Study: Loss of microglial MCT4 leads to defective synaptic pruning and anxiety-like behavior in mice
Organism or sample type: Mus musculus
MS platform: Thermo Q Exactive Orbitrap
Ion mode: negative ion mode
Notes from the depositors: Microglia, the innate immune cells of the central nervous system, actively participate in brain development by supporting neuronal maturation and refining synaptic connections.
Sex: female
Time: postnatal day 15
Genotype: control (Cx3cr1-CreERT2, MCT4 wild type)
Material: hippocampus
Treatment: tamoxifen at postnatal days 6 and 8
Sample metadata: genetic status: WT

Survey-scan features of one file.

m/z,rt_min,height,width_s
252.905,3.89,5.4e3,4
176.935,3.89,7.7e4,11
323.028,3.89,2.5e4,12
426.022,3.89,2.4e4,11
132.945,3.89,2.4e4,11
125.899,3.89,2.2e4,5
139.937,3.89,1.2e4,7
198.892,3.89,9.9e3,8
444.032,3.89,8.8e3,6
275.872,3.91,2.0e4,9
372.808,3.92,5.6e4,12
194.901,3.92,4.1e4,9
259.022,3.92,3.7e4,14
180.899,3.92,1.3e4,15
319.043,3.92,1.1e4,6
78.965,3.92,7.1e3,9
445.016,3.92,6.4e3,9
302.826,3.92,6.3e3,7
191.019,3.92,7.9e4,11
194.945,3.92,7.6e4,9
197.894,3.92,4.4e4,10
362.050,3.92,3.5e4,13
374.796,3.92,2.7e4,7
199.850,3.92,2.2e4,16
254.913,3.92,1.8e4,9
376.800,3.92,1.7e4,11
227.041,3.92,1.7e4,14
176.942,3.92,1.5e4,8
322.839,3.92,8.3e3,9
301.907,3.92,7.0e3,5
198.917,3.92,6.3e3,3
122.023,3.92,5.6e3,3
105.018,3.92,4.9e3,4
236.956,3.92,4.5e3,6
218.852,3.93,6.4e4,17
171.005,3.93,5.1e4,20
297.827,3.93,3.1e4,13
314.784,3.93,1.7e4,11
175.945,3.93,1.7e4,14
229.011,3.93,1.6e4,10
234.941,3.93,1.4e4,9
237.988,3.93,1.3e4,8
455.777,3.93,1.1e4,7
395.756,3.93,9.7e3,7
259.818,3.93,9.5e3,8
319.837,3.93,8.9e3,6
306.076,3.93,8.5e3,10
200.942,3.93,7.7e3,9
100.990,3.93,7.6e3,9
156.891,3.93,6.9e3,4
147.048,3.93,5.5e3,17
303.083,3.94,2.2e4,15
242.859,3.94,2.1e4,13
240.858,3.94,1.3e4,12
239.860,3.94,1.2e4,13
111.007,3.94,1.1e4,29
241.059,3.94,7.9e3,10
292.946,3.94,7.0e3,8
338.988,3.94,5.9e3,8
322.044,3.94,9.1e3,9
375.797,3.94,7.4e3,5
125.899,3.95,1.6e4,5
298.818,3.95,8.8e3,8
151.039,3.95,4.4e3,13
144.976,3.96,1.5e4,6
119.923,3.96,8.3e3,4
238.859,3.96,7.5e3,8
438.927,3.96,4.7e3,4
294.848,3.97,6.7e3,5
219.857,3.97,4.4e3,5
235.100,3.98,3.9e3,3
300.102,3.99,6.1e3,5
96.976,4.00,9.6e4,14
294.837,4.00,1.1e4,3
444.032,4.00,4.3e3,2
100.924,4.00,4.2e3,2
306.990,4.02,4.3e3,4
264.820,4.03,5.1e3,4
157.068,4.04,3.9e3,5
274.966,4.04,5.7e3,15
162.887,4.06,1.3e4,12
353.882,4.06,4.6e3,11
403.008,4.06,3.5e3,7
355.882,4.07,4.4e3,6
134.889,4.08,5.5e3,4
197.909,4.08,4.5e3,9
130.058,4.08,3.7e3,4
401.761,4.08,3.6e3,5
332.803,4.09,5.8e3,5
319.918,4.09,4.8e3,6
125.059,4.09,4.1e3,11
338.795,4.10,9.2e4,10
337.796,4.10,8.5e4,9
334.797,4.10,7.5e4,9
339.796,4.10,6.2e4,12
273.966,4.10,5.7e4,19
244.939,4.10,2.6e4,20
356.881,4.10,8.5e3,18
399.762,4.10,7.1e3,6
350.883,4.10,6.5e3,12
